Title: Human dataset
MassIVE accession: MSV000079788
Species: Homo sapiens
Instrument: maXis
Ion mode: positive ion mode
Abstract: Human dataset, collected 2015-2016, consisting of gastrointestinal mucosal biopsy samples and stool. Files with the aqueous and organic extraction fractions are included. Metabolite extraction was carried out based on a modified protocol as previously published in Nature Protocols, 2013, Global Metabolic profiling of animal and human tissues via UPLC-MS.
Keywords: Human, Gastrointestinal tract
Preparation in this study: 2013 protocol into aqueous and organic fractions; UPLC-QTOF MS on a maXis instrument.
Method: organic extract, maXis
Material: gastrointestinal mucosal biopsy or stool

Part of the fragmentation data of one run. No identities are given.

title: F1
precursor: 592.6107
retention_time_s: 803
mass_to_charge: [262.274, 263.282, 280.287, 264.288, 236.251, 251.277, 575.604, 250.271, 234.237, 254.269, 589.430, 282.308, 277.313, 153.858, 67.086, 246.279, 452.410, 313.354, 307.317, 252.287, 308.318, 574.600]
rel_int: [999, 191, 179, 173, 154, 136, 114, 112, 94, 93, 91, 57, 56, 55, 54, 54, 54, 53, 52, 49, 47, 46]

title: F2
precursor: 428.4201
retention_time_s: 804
mass_to_charge: [428.419, 288.182, 326.071, 383.257, 165.107, 403.433, 121.111, 311.320, 369.333, 389.234, 109.108, 328.332, 260.135, 413.386, 425.286, 383.203, 415.427, 102.128, 146.128, 161.076, 241.090, 426.382]
rel_int: [999, 138, 116, 116, 114, 111, 109, 107, 105, 105, 100, 98, 96, 94, 91, 83, 83, 82, 80, 78, 78, 78]

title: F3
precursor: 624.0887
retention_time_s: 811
mass_to_charge: [622.086, 540.055, 478.033, 558.064, 476.038, 394.007, 414.014, 456.027, 331.986, 246.941, 541.053, 416.011]
rel_int: [999, 151, 73, 52, 51, 42, 37, 33, 32, 27, 21, 20]

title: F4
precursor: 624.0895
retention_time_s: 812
mass_to_charge: [622.085, 540.055, 478.031, 624.087, 416.011, 476.033, 558.065, 394.000, 351.989, 331.983, 456.030, 289.963, 414.014, 353.984, 212.931, 479.033]
rel_int: [999, 137, 57, 47, 38, 37, 34, 31, 29, 27, 27, 24, 23, 22, 21, 20]

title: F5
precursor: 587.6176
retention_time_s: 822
mass_to_charge: [587.616, 560.125, 483.834, 551.656, 127.122, 245.961, 417.468, 287.169, 420.206, 413.033]
rel_int: [999, 97, 95, 92, 75, 62, 62, 57, 57, 55]

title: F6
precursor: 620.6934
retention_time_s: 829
mass_to_charge: [540.089, 262.293, 478.063, 263.297, 394.032, 558.100, 330.013, 456.061, 236.274, 416.034, 262.320, 541.091, 280.309, 311.993, 332.004, 254.285, 476.066, 352.999, 289.988, 247.245, 414.041, 572.153]
rel_int: [999, 493, 311, 293, 280, 213, 195, 193, 175, 172, 159, 159, 156, 156, 152, 151, 151, 149, 142, 133, 128, 128]

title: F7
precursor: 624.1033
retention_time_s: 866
mass_to_charge: [622.101, 540.065, 478.043, 394.019, 269.981, 476.046, 541.066, 622.245, 289.976, 456.043, 622.005, 168.021, 333.020, 414.024, 560.082, 558.070, 458.042, 264.300, 183.081, 331.997, 542.084, 170.989]
rel_int: [999, 153, 66, 58, 48, 41, 41, 34, 32, 32, 32, 31, 31, 31, 30, 30, 29, 29, 28, 26, 26, 26]

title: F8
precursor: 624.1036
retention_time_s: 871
mass_to_charge: [622.101, 540.069, 478.046, 416.021, 558.079, 541.072, 394.015, 558.854, 557.830, 624.110, 289.973, 476.041, 622.457, 292.951, 230.009, 331.987, 250.021, 417.008, 232.946, 228.015, 394.992, 401.005]
rel_int: [999, 222, 123, 72, 65, 56, 55, 44, 39, 37, 36, 36, 33, 32, 32, 32, 31, 30, 30, 29, 29, 29]

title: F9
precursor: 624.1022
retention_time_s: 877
mass_to_charge: [622.096, 540.064, 478.039, 394.017, 624.093, 414.028, 558.077, 456.040, 541.060, 330.011, 352.993, 290.957, 458.030, 331.990, 289.972, 620.860, 538.730, 315.906, 269.023, 326.064, 183.976, 421.296]
rel_int: [999, 213, 90, 73, 54, 54, 47, 46, 46, 45, 44, 41, 36, 36, 34, 30, 29, 29, 27, 27, 27, 27]

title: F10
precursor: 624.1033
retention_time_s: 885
mass_to_charge: [622.095, 540.064, 478.039, 558.077, 456.040, 126.003, 476.046, 624.095, 415.172, 351.998, 350.003, 335.903, 87.934, 414.019, 395.005, 416.015, 471.249, 332.974, 557.337, 140.055, 250.940, 228.163]
rel_int: [999, 156, 105, 105, 70, 61, 59, 47, 45, 42, 42, 38, 37, 36, 36, 36, 34, 32, 32, 31, 31, 31]

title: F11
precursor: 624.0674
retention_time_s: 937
mass_to_charge: [622.065, 540.034, 478.021, 476.017, 415.988, 456.009, 558.042, 191.965, 309.968, 331.975, 254.937, 458.017, 290.939, 414.005, 541.040, 414.072, 289.955, 249.009, 622.154, 225.954, 311.833, 225.998]
rel_int: [999, 251, 137, 129, 91, 82, 76, 60, 59, 58, 57, 54, 53, 53, 51, 43, 43, 42, 40, 39, 39, 38]

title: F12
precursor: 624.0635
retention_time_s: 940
mass_to_charge: [622.060, 540.033, 289.954, 269.948, 558.045, 331.971, 394.987, 624.067, 414.000, 477.020, 393.988, 541.037, 287.957, 349.990, 351.977, 456.006, 522.217, 458.019, 247.950, 416.045, 496.014, 120.006]
rel_int: [999, 166, 104, 86, 79, 59, 53, 53, 50, 42, 40, 40, 36, 35, 35, 34, 32, 31, 30, 30, 29, 29]

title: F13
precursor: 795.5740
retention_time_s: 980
mass_to_charge: [184.073, 146.981, 625.514, 749.508, 782.567, 599.497, 185.077, 786.601, 626.518, 723.490, 603.533, 783.566, 750.509, 604.538, 577.517, 239.233, 724.500, 578.521, 147.986, 186.078, 627.510, 734.518]
rel_int: [999, 262, 132, 102, 96, 76, 72, 69, 68, 66, 62, 59, 56, 36, 34, 32, 27, 27, 27, 26, 26, 24]

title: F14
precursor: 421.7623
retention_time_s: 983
mass_to_charge: [163.015, 184.073, 335.164, 170.993, 334.169, 124.999, 185.010, 189.005, 199.025, 181.026, 174.989, 199.003, 225.043, 336.169, 186.979, 166.062, 187.005, 184.986, 333.150, 197.010, 179.015, 337.168]
rel_int: [999, 792, 764, 498, 497, 466, 445, 384, 327, 319, 290, 284, 266, 238, 235, 230, 221, 220, 192, 184, 169, 168]

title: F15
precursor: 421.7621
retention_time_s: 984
mass_to_charge: [163.015, 335.166, 184.072, 124.999, 170.994, 333.149, 181.025, 336.168, 189.005, 185.010, 166.063, 174.989, 337.174, 334.168, 165.021, 199.024, 239.058, 285.132, 153.019, 199.001, 225.041, 187.005]
rel_int: [999, 984, 800, 676, 443, 427, 385, 362, 360, 304, 272, 265, 242, 239, 235, 222, 208, 198, 192, 190, 183, 175]

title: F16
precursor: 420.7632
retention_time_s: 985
mass_to_charge: [335.166, 163.014, 333.151, 184.073, 124.999, 334.168, 181.024, 170.995, 185.010, 199.003, 331.137, 336.170, 355.194, 184.987, 337.179, 351.160, 179.012, 189.005, 283.111, 353.178, 164.017, 142.995]
rel_int: [999, 654, 480, 455, 410, 310, 301, 235, 225, 185, 185, 163, 149, 135, 135, 128, 123, 118, 111, 106, 105, 104]

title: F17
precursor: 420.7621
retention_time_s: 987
mass_to_charge: [335.167, 163.014, 333.152, 124.999, 184.073, 336.169, 181.025, 331.135, 353.178, 337.177, 240.097, 166.063, 170.993, 339.200, 237.057, 223.038, 184.987, 334.160, 196.929, 199.000, 355.192, 351.159]
rel_int: [999, 637, 553, 386, 293, 245, 220, 191, 150, 136, 123, 122, 115, 114, 111, 108, 104, 102, 97, 97, 95, 91]

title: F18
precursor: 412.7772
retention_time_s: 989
mass_to_charge: [337.203, 319.194, 163.014, 338.207, 341.232, 339.214, 320.199, 181.025, 125.000, 142.981, 184.075, 162.946, 322.212, 321.210, 347.189, 355.210, 351.159, 226.940, 245.047, 135.051, 140.984, 256.005]
rel_int: [999, 851, 294, 279, 256, 178, 166, 142, 117, 116, 106, 104, 98, 94, 86, 83, 80, 80, 77, 75, 72, 72]

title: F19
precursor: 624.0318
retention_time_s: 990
mass_to_charge: [622.028, 540.004, 477.988, 558.015, 475.991, 393.969, 455.986, 413.976, 415.972, 624.033]
rel_int: [999, 115, 50, 42, 31, 31, 30, 25, 25, 25]

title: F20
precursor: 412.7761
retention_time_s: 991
mass_to_charge: [337.203, 319.194, 163.014, 339.218, 124.999, 355.208, 341.237, 323.223, 320.196, 338.209, 335.189, 321.207, 359.241, 312.291, 357.230, 181.023, 98.983, 184.072, 324.228, 347.184, 136.122, 153.022]
rel_int: [999, 988, 444, 297, 265, 259, 244, 228, 216, 216, 199, 191, 181, 146, 142, 136, 129, 126, 126, 113, 109, 109]

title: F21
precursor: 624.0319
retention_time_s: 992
mass_to_charge: [622.029, 540.005, 477.988, 558.014, 393.970, 475.991, 455.986, 624.031, 331.953]
rel_int: [999, 104, 48, 43, 30, 29, 24, 24, 20]

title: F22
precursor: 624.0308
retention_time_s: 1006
mass_to_charge: [622.028, 540.004, 477.988, 558.014, 475.992, 393.968, 624.030, 455.984]
rel_int: [999, 112, 48, 44, 35, 25, 23, 23]
